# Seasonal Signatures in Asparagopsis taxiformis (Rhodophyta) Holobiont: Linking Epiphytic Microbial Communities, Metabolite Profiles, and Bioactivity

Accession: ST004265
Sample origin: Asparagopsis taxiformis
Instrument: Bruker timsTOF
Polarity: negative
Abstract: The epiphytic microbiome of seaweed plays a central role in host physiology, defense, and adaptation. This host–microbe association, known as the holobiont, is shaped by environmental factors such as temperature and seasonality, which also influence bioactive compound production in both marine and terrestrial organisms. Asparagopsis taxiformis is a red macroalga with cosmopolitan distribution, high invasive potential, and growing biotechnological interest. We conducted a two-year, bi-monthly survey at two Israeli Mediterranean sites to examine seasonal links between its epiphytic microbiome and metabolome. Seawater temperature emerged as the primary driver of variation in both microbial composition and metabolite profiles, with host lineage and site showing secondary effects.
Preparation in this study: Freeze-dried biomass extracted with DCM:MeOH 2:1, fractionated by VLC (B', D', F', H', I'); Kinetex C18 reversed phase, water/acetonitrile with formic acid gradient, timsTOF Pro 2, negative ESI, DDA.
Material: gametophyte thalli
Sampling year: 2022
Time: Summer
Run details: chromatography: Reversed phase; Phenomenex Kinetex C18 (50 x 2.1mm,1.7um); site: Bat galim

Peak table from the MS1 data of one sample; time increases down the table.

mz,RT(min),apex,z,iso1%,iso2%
274.8229,0.43,2.9e4,-,-,-
276.8208,0.43,2.8e4,-,-,-
141.0171,0.46,4.1e5,-,-,-
388.6397,0.46,1.7e5,-,-,-
490.5478,0.46,1.7e5,-,-,-
492.5457,0.46,1.7e5,-,-,-
160.9221,0.46,1.7e5,1,2,99
386.6417,0.46,1.2e5,-,-,-
390.6376,0.46,1.1e5,-,-,-
488.5499,0.46,8.3e4,-,-,-
494.5437,0.46,8.0e4,-,-,-
282.7357,0.46,6.7e4,-,-,-
160.8432,0.46,6.6e4,-,-,-
177.8698,0.46,4.7e4,-,-,-
279.7782,0.46,4.5e4,-,-,-
281.7762,0.46,4.3e4,-,-,-
223.0205,0.46,4.0e4,1,6,-
305.0236,0.46,3.5e4,-,-,-
162.8412,0.46,3.2e4,-,-,-
384.6438,0.46,3.1e4,-,-,-
158.8452,0.46,3.1e4,-,-,-
127.0016,0.46,2.7e4,-,-,-
392.6355,0.46,2.6e4,-,-,-
179.8678,0.46,2.3e4,-,-,-
175.8717,0.46,2.2e4,-,-,-
324.9287,0.46,1.9e4,-,-,-
450.7377,0.46,1.9e4,-,-,-
326.9267,0.46,1.9e4,-,-,-
428.8348,0.46,1.8e4,-,-,-
199.9928,0.46,1.3e4,-,-,-
201.9909,0.46,1.3e4,-,-,-
378.7287,0.46,1.2e4,-,-,-
262.7395,0.46,8.3e3,-,-,-
264.7376,0.46,7.5e3,-,-,-
182.8251,0.49,1.2e6,-,-,-
180.8272,0.49,6.4e5,-,-,-
184.8230,0.49,6.0e5,-,-,-
163.8966,0.49,1.8e5,1,2,93
110.9758,0.49,1.7e5,-,-,-
470.6424,0.49,2.8e4,-,-,-
242.9256,0.49,2.0e4,-,-,-
346.8313,0.49,2.0e4,-,-,-
472.6407,0.49,2.0e4,-,-,-
468.6441,0.49,1.9e4,-,-,-
267.8031,0.49,1.9e4,-,-,-
204.8967,0.49,1.5e4,-,-,-
387.0266,0.49,1.3e4,-,-,-
212.8843,0.49,1.3e4,-,-,-
408.9296,0.49,1.3e4,-,-,-
138.8755,0.49,1.2e4,-,-,-
148.9045,0.49,1.2e4,-,-,-
406.9317,0.49,1.2e4,-,-,-
214.8821,0.49,1.2e4,-,-,-
298.8059,0.49,1.1e4,-,-,-
146.9065,0.49,1.1e4,-,-,-
348.8303,0.49,1.1e4,-,-,-
428.6325,0.49,1.0e4,-,-,-
136.8777,0.49,8.9e3,-,-,-
143.9915,0.49,8.1e3,-,-,-
112.9717,0.49,7.4e3,-,-,-
426.6349,0.49,6.8e3,-,-,-
430.6301,0.49,6.7e3,-,-,-
324.9862,0.49,5.9e3,-,-,-
296.8075,0.49,5.5e3,-,-,-
132.9275,0.49,4.5e3,-,-,-
172.8432,0.52,2.2e6,-,-,-
170.8452,0.52,1.1e6,-,-,-
174.8412,0.52,1.1e6,-,-,-
218.8314,0.52,7.6e5,-,-,-
220.8295,0.52,5.2e5,-,-,-
216.8332,0.52,4.4e5,-,-,-
214.8352,0.52,2.2e5,-,-,-
128.8934,0.52,1.3e5,-,-,-
262.8217,0.52,1.2e5,-,-,-
264.8199,0.52,1.1e5,-,-,-
266.8184,0.52,1.1e5,-,-,-
318.7416,0.52,5.6e4,-,-,-
320.7394,0.52,5.1e4,-,-,-
130.8908,0.52,3.3e4,-,-,-
252.8005,0.52,2.4e4,-,-,-
322.7375,0.52,2.1e4,-,-,-
120.9097,0.52,1.8e4,-,-,-
245.0310,0.52,1.7e4,-,-,-
118.9117,0.52,1.7e4,-,-,-
192.8966,0.52,1.4e4,-,-,-
190.8988,0.52,1.4e4,-,-,-
248.9407,0.52,1.4e4,-,-,-
250.9387,0.52,1.4e4,-,-,-
228.8332,0.52,1.3e4,-,-,-
298.8365,0.52,1.3e4,-,-,-
250.8029,0.52,1.2e4,-,-,-
228.8139,0.52,1.1e4,-,-,-
230.8115,0.52,9.7e3,-,-,-
326.8345,0.52,9.4e3,-,-,-
242.8338,0.52,8.7e3,-,-,-
112.9857,0.52,7.9e3,-,-,-
300.7892,0.52,7.8e3,-,-,-
208.9093,0.52,6.5e3,-,-,-
243.0626,0.52,6.4e3,-,-,-
324.8366,0.52,6.4e3,-,-,-
222.8182,0.52,6.1e3,-,-,-
115.0765,0.52,4.9e3,-,-,-
155.0466,0.52,4.8e3,-,-,-
101.0609,0.52,4.2e3,-,-,-
286.7402,0.55,3.5e6,-,-,-
284.7422,0.55,1.8e6,-,-,-
288.7381,0.55,1.7e6,-,-,-
266.8351,0.55,2.7e5,1,2,-
264.8371,0.55,2.6e5,-,-,-
244.9321,0.55,2.1e5,1,5,-
334.7264,0.55,7.8e4,-,-,-
332.7285,0.55,7.8e4,-,-,-
236.9086,0.55,3.7e4,-,-,-
238.9066,0.55,3.5e4,-,-,-
299.0069,0.55,2.5e4,-,-,-
242.7904,0.55,2.0e4,-,-,-
258.8117,0.55,1.9e4,-,-,-
240.7924,0.55,1.6e4,-,-,-
256.8138,0.55,1.1e4,-,-,-
260.8095,0.55,1.1e4,-,-,-
348.7370,0.55,1.1e4,-,-,-
346.7391,0.55,1.0e4,-,-,-
283.0292,0.55,9.8e3,-,-,-
381.0102,0.55,8.4e3,-,-,-
320.9099,0.55,8.0e3,-,-,-
222.9288,0.55,7.8e3,-,-,-
302.7894,0.55,7.8e3,-,-,-
220.9309,0.55,7.6e3,-,-,-
216.8009,0.55,7.1e3,-,-,-
318.9120,0.55,7.1e3,-,-,-
250.8216,0.55,6.6e3,-,-,-
278.7168,0.55,6.5e3,-,-,-
280.7146,0.55,6.4e3,-,-,-
252.8198,0.55,5.9e3,-,-,-
304.7870,0.55,5.3e3,-,-,-
344.7412,0.55,4.6e3,-,-,-
219.9780,0.55,4.6e3,-,-,-
213.0521,0.55,4.6e3,-,-,-
218.7989,0.55,4.3e3,-,-,-
463.0130,0.55,4.2e3,-,-,-
312.8235,0.58,8.2e4,1,2,-
201.0258,0.58,8.1e4,1,18,13
359.0152,0.58,1.1e4,1,24,18
194.8979,0.58,9.4e3,-,-,-
196.8960,0.58,9.1e3,-,-,-
256.9963,0.58,8.4e3,-,-,-
338.9996,0.58,5.7e3,-,-,-
143.0208,0.58,5.3e3,-,-,-
284.9909,0.58,5.3e3,-,-,-
224.8910,0.58,4.8e3,-,-,-
222.8927,0.58,4.4e3,-,-,-
217.0035,0.61,3.3e5,1,7,1
174.9928,0.61,5.6e4,1,5,-
202.9878,0.61,3.6e4,1,7,-
374.9927,0.61,1.9e4,1,13,-
159.0152,0.61,7.5e3,-,-,-
187.0101,0.61,7.2e3,-,-,-
332.9824,0.61,7.1e3,-,-,-
157.0358,0.61,4.6e3,-,-,-
173.0136,0.64,1.3e4,-,-,-
220.9963,0.64,8.1e3,-,-,-
160.9770,0.64,7.1e3,-,-,-
132.9822,0.64,6.9e3,-,-,-
360.9774,0.66,4.8e3,-,-,-
180.8423,0.71,5.4e3,-,-,-
228.8135,0.73,9.9e3,-,-,-
230.8115,0.73,8.5e3,-,-,-
178.8445,0.73,5.3e3,-,-,-
380.7147,0.76,2.2e5,-,-,-
168.9469,0.76,7.4e3,-,-,-
170.9437,0.78,5.4e3,-,-,-
214.8940,0.82,7.4e3,-,-,-
212.8962,0.86,5.3e3,-,-,-
260.8418,0.86,4.7e3,-,-,-
258.8437,0.88,8.8e3,-,-,-
256.8458,0.88,4.8e3,-,-,-
126.9051,0.90,5.5e5,-,-,-
438.6500,0.94,2.0e4,-,-,-
440.6453,0.94,7.9e3,-,-,-
435.6528,0.94,5.2e3,-,-,-
563.5545,1.76,4.1e3,-,-,-
188.9057,1.78,1.3e4,-,-,-
276.7998,2.24,9.5e4,-,-,-
226.8306,2.67,1.1e4,-,-,-
312.8235,3.00,2.2e4,-,-,-
380.7145,3.02,1.7e5,-,-,-
222.9154,3.79,5.9e3,-,-,-
328.8800,4.15,4.2e3,-,-,-
206.9503,4.22,4.2e3,-,-,-
202.9756,4.37,7.0e3,-,-,-
334.8972,4.44,4.2e3,-,-,-
246.9258,4.51,5.7e3,-,-,-
248.9234,4.51,5.5e3,-,-,-
228.9323,4.57,5.4e3,-,-,-
294.9080,4.77,6.3e3,-,-,-
454.7468,4.77,4.2e3,-,-,-
242.1769,4.79,4.7e3,-,-,-
368.7763,4.96,6.1e3,-,-,-
370.7742,4.96,5.4e3,-,-,-
146.9493,4.99,1.9e5,1,4,31
